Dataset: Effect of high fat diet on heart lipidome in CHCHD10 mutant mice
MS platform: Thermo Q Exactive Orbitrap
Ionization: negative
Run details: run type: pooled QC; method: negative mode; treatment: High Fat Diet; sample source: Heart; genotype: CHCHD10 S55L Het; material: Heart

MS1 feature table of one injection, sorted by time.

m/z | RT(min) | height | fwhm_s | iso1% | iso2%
546.283 | 5.05 | 8.9e4 | 6 | - | -
386.237 | 5.06 | 4.2e5 | 6 | 21 | 8
233.154 | 5.06 | 1.9e5 | 39 | - | -
570.284 | 5.10 | 4.6e5 | 9 | - | -
571.288 | 5.12 | 1.8e5 | 11 | - | -
653.302 | 5.14 | 2.8e5 | 9 | - | -
393.172 | 5.14 | 1.1e5 | 8 | - | -
410.162 | 5.15 | 1.4e5 | 8 | - | -
326.188 | 5.16 | 5.9e5 | 14 | - | -
654.305 | 5.16 | 1.1e5 | 6 | - | -
303.233 | 5.18 | 2.2e5 | 8 | 20 | -
407.220 | 5.19 | 8.7e4 | 5 | - | -
1065.995 | 5.20 | 1.1e5 | 6 | - | -
323.189 | 5.20 | 9.7e4 | 7 | - | -
632.357 | 5.20 | 9.5e4 | 6 | - | -
424.247 | 5.20 | 9.3e4 | 5 | - | -
719.291 | 5.20 | 8.2e4 | 2 | - | -
656.318 | 5.21 | 9.7e5 | 9 | 32 | 7
702.308 | 5.21 | 3.9e5 | 8 | 46 | -
1091.610 | 5.21 | 3.1e5 | 6 | 65 | -
1155.661 | 5.21 | 1.9e5 | 5 | 77 | -
708.289 | 5.21 | 1.5e5 | 9 | - | -
734.260 | 5.21 | 1.5e5 | 7 | - | -
669.201 | 5.21 | 8.7e4 | 2 | - | -
725.309 | 5.21 | 8.6e4 | 5 | - | -
528.308 | 5.23 | 8.4e5 | 7 | 36 | -
578.302 | 5.23 | 6.1e5 | 7 | 34 | 42
640.301 | 5.23 | 5.8e5 | 8 | 41 | -
644.236 | 5.23 | 2.9e5 | 8 | 35 | -
660.254 | 5.23 | 2.8e5 | 8 | 40 | -
672.292 | 5.23 | 2.3e5 | 7 | - | -
868.516 | 5.23 | 1.5e5 | 7 | 63 | -
667.339 | 5.23 | 9.9e4 | 5 | - | -
450.263 | 5.23 | 9.2e4 | 5 | - | -
622.255 | 5.24 | 6.3e5 | 8 | 36 | -
608.238 | 5.24 | 3.2e5 | 8 | - | -
643.178 | 5.24 | 1.5e5 | 5 | - | -
722.222 | 5.24 | 1.4e5 | 5 | - | -
676.226 | 5.24 | 1.4e5 | 6 | - | -
1049.564 | 5.25 | 8.1e5 | 6 | 73 | 25
